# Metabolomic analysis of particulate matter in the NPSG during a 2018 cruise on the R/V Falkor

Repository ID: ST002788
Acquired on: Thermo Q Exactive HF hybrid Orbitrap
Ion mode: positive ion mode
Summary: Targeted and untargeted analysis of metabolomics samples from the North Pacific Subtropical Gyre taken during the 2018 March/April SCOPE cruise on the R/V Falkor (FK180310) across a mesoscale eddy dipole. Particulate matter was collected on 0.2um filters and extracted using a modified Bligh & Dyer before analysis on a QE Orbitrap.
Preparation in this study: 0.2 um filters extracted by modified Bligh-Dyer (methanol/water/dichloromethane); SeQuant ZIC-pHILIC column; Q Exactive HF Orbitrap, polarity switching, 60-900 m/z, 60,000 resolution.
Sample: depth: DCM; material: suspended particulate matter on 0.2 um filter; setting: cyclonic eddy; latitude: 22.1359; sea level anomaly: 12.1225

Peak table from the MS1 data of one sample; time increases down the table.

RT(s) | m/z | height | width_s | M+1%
336 | 494.296 | 8.7e4 | 11 | -
336 | 175.112 | 8.6e4 | 340 | -
336 | 313.126 | 8.4e4 | 29 | -
336 | 227.389 | 8.2e4 | 9 | -
336 | 343.211 | 7.7e4 | 29 | -
336 | 143.070 | 7.4e4 | 24 | -
336 | 291.144 | 7.1e4 | 8 | -
336 | 315.143 | 6.9e4 | 34 | -
337 | 292.176 | 3.3e5 | 430 | -
337 | 392.228 | 3.0e5 | 241 | -
337 | 308.170 | 2.4e5 | 306 | -
337 | 99.081 | 2.0e5 | 474 | -
337 | 255.122 | 1.9e5 | 410 | -
337 | 420.259 | 1.8e5 | 254 | -
337 | 283.154 | 1.8e5 | 439 | -
337 | 313.163 | 1.8e5 | 230 | -
337 | 213.149 | 1.8e5 | 449 | -
337 | 366.212 | 1.7e5 | 134 | -
337 | 320.171 | 1.7e5 | 301 | -
337 | 406.244 | 1.7e5 | 122 | -
337 | 338.217 | 1.3e5 | 252 | -
337 | 232.155 | 1.3e5 | 311 | -
337 | 237.911 | 1.2e5 | 69 | -
337 | 378.249 | 1.2e5 | 241 | -
337 | 112.084 | 1.2e5 | 104 | -
337 | 450.270 | 1.1e5 | 235 | -
337 | 163.075 | 1.1e5 | 335 | -
337 | 396.223 | 1.1e5 | 51 | -
337 | 266.223 | 1.1e5 | 466 | -
337 | 98.069 | 1.1e5 | 303 | -
337 | 240.123 | 9.8e4 | 251 | -
337 | 366.249 | 9.7e4 | 23 | -
337 | 318.228 | 9.5e4 | 365 | -
337 | 329.196 | 9.3e4 | 228 | -
337 | 271.190 | 9.1e4 | 235 | -
337 | 167.154 | 8.2e4 | 304 | -
337 | 322.223 | 8.1e4 | 14 | -
337 | 251.985 | 7.5e4 | 8 | -
337 | 462.270 | 7.3e4 | 7 | -
337 | 216.123 | 7.2e4 | 23 | -
337 | 330.227 | 6.9e4 | 5 | -
337 | 464.286 | 6.9e4 | 11 | -
338 | 332.207 | 2.0e5 | 340 | -
338 | 334.223 | 1.8e5 | 374 | -
338 | 408.259 | 1.5e5 | 293 | -
338 | 86.097 | 1.2e5 | 61 | -
338 | 169.122 | 1.2e5 | 462 | -
338 | 315.180 | 1.2e5 | 176 | -
338 | 222.149 | 1.1e5 | 208 | -
338 | 359.206 | 1.0e5 | 14 | -
338 | 242.150 | 9.6e4 | 15 | -
338 | 448.254 | 8.2e4 | 210 | -
339 | 167.118 | 8.2e4 | 12 | -
339 | 354.212 | 7.9e4 | 19 | -
339 | 476.286 | 6.7e4 | 14 | -
340 | 87.092 | 3.2e5 | 4 | -
340 | 103.087 | 1.3e5 | 5 | -
340 | 404.264 | 1.2e5 | 103 | -
340 | 345.190 | 9.3e4 | 26 | -
340 | 391.284 | 9.1e4 | 22 | -
340 | 62.073 | 7.7e4 | 19 | -
341 | 239.128 | 2.2e5 | 470 | -
341 | 244.155 | 1.9e5 | 447 | -
341 | 193.155 | 1.7e5 | 14 | -
341 | 118.181 | 1.6e5 | 24 | -
341 | 343.174 | 1.6e5 | 244 | -
341 | 294.191 | 1.6e5 | 215 | -
341 | 341.196 | 1.4e5 | 340 | -
341 | 422.239 | 1.4e5 | 128 | -
341 | 297.170 | 1.2e5 | 370 | -
341 | 434.239 | 1.1e5 | 144 | -
341 | 207.138 | 1.1e5 | 34 | -
341 | 385.221 | 9.4e4 | 50 | -
341 | 247.167 | 9.2e4 | 189 | -
341 | 466.265 | 9.1e4 | 24 | -
341 | 454.265 | 9.0e4 | 11 | -
341 | 427.231 | 8.8e4 | 21 | -
341 | 122.071 | 8.7e4 | 32 | -
341 | 259.118 | 8.2e4 | 6 | -
341 | 394.207 | 8.1e4 | 19 | -
341 | 185.154 | 8.0e4 | 69 | -
341 | 288.217 | 6.8e4 | 14 | -
342 | 118.123 | 3.5e5 | 14 | -
342 | 436.254 | 1.7e5 | 127 | -
342 | 209.043 | 1.6e5 | 15 | -
342 | 408.223 | 1.5e5 | 245 | -
342 | 152.057 | 1.2e5 | 24 | -
342 | 325.201 | 1.1e5 | 382 | -
342 | 330.191 | 1.1e5 | 81 | -
342 | 182.154 | 7.7e4 | 5 | -
342 | 478.301 | 6.9e4 | 7 | -
343 | 418.244 | 1.3e5 | 278 | -
343 | 311.185 | 1.2e5 | 373 | -
343 | 227.392 | 1.1e5 | 16 | -
343 | 118.119 | 1.1e5 | 10 | -
343 | 432.259 | 9.0e4 | 257 | -
343 | 260.186 | 8.9e4 | 18 | -
344 | 376.233 | 2.9e5 | 405 | -
344 | 110.060 | 1.5e5 | 487 | -
344 | 360.238 | 1.4e5 | 229 | -
344 | 402.249 | 1.2e5 | 80 | -
344 | 258.170 | 1.0e5 | 37 | -
344 | 295.190 | 1.0e5 | 220 | -
344 | 355.174 | 1.0e5 | 103 | -
344 | 221.154 | 1.0e5 | 12 | -
344 | 284.149 | 9.6e4 | 22 | -
344 | 147.080 | 8.1e4 | 9 | -
344 | 313.143 | 6.8e4 | 7 | -
344 | 306.191 | 3.6e5 | 389 | -
344 | 350.218 | 3.0e5 | 244 | -
344 | 290.196 | 2.5e5 | 331 | -
344 | 368.228 | 1.9e5 | 96 | 36
344 | 352.233 | 1.9e5 | 244 | -
344 | 316.212 | 1.7e5 | 244 | -
344 | 87.094 | 1.4e5 | 29 | -
344 | 196.133 | 1.4e5 | 266 | -
344 | 225.208 | 1.3e5 | 242 | -
344 | 199.093 | 1.3e5 | 13 | -
344 | 272.186 | 1.0e5 | 379 | -
344 | 358.222 | 9.4e4 | 106 | -
344 | 344.207 | 9.0e4 | 369 | -
344 | 73.533 | 9.0e4 | 22 | -
344 | 268.155 | 8.9e4 | 209 | -
344 | 362.254 | 8.7e4 | 8 | -
344 | 183.138 | 8.4e4 | 140 | -
344 | 278.196 | 7.5e4 | 7 | -
344 | 322.223 | 6.8e4 | 5 | -
345 | 322.186 | 3.6e5 | 353 | -
345 | 123.103 | 2.8e5 | 22 | -
345 | 287.148 | 1.7e5 | 234 | -
345 | 253.143 | 1.7e5 | 472 | -
345 | 390.212 | 1.6e5 | 53 | -
345 | 235.165 | 1.5e5 | 13 | -
345 | 376.197 | 1.3e5 | 60 | -
345 | 438.270 | 1.2e5 | 97 | -
345 | 261.133 | 1.1e5 | 43 | -
345 | 231.123 | 1.0e5 | 282 | -
345 | 151.148 | 9.7e4 | 181 | -
345 | 280.264 | 9.7e4 | 339 | -
345 | 198.113 | 9.5e4 | 140 | -
345 | 113.096 | 9.4e4 | 41 | -
345 | 113.071 | 8.4e4 | 40 | -
345 | 336.326 | 8.3e4 | 14 | -
345 | 294.155 | 8.2e4 | 201 | -
345 | 102.056 | 8.2e4 | 12 | -
345 | 165.063 | 7.4e4 | 10 | -
345 | 362.181 | 7.1e4 | 13 | -
346 | 81.045 | 2.0e5 | 506 | -
346 | 272.149 | 1.3e5 | 35 | -
346 | 85.065 | 1.0e5 | 469 | -
346 | 404.228 | 1.0e5 | 267 | -
346 | 300.181 | 9.0e4 | 375 | -
346 | 264.181 | 8.7e4 | 354 | -
346 | 157.170 | 8.5e4 | 51 | -
346 | 401.215 | 8.1e4 | 16 | -
346 | 166.071 | 6.9e4 | 10 | -
347 | 118.419 | 2.3e5 | 14 | -
347 | 126.105 | 1.4e5 | 17 | -
347 | 452.249 | 7.9e4 | 16 | -
348 | 117.756 | 2.8e5 | 22 | -
348 | 125.082 | 2.6e5 | 239 | -
348 | 118.182 | 1.8e5 | 11 | -
348 | 117.993 | 1.3e5 | 8 | -
348 | 411.989 | 1.3e5 | 49 | -
348 | 274.201 | 1.2e5 | 335 | -
348 | 97.040 | 7.5e4 | 10 | -
349 | 122.071 | 8.6e4 | 26 | -
349 | 374.254 | 8.2e4 | 19 | -
349 | 339.142 | 5.7e4 | 15 | -
350 | 324.202 | 2.9e5 | 295 | -
350 | 207.138 | 1.0e5 | 58 | -
350 | 167.143 | 8.0e4 | 63 | -
351 | 127.076 | 2.6e5 | 151 | -
351 | 118.154 | 1.8e5 | 15 | -
351 | 304.212 | 1.4e5 | 331 | -
351 | 239.164 | 1.3e5 | 336 | -
351 | 275.149 | 1.2e5 | 300 | -
351 | 118.019 | 1.0e5 | 6 | -
351 | 278.212 | 9.6e4 | 26 | -
351 | 258.170 | 9.1e4 | 15 | -
351 | 155.054 | 8.6e4 | 11 | -
351 | 243.159 | 7.3e4 | 27 | -
351 | 353.157 | 6.7e4 | 6 | -
351 | 237.111 | 6.0e4 | 5 | -
352 | 226.108 | 9.0e4 | 150 | -
352 | 331.175 | 8.1e4 | 57 | -
353 | 137.046 | 1.5e5 | 21 | -
353 | 91.030 | 1.2e5 | 380 | -
353 | 183.113 | 9.2e4 | 55 | -
354 | 286.165 | 9.2e4 | 318 | -
354 | 319.195 | 8.7e4 | 17 | -
354 | 281.138 | 7.9e4 | 18 | -
354 | 355.211 | 5.8e4 | 8 | -
354 | 167.118 | 6.9e4 | 12 | -
354 | 366.249 | 6.6e4 | 28 | -
354 | 137.060 | 6.6e4 | 36 | -
355 | 226.937 | 9.5e4 | 11 | -
355 | 448.254 | 8.9e4 | 66 | -
355 | 234.077 | 7.5e4 | 44 | -
355 | 268.155 | 7.2e4 | 70 | -
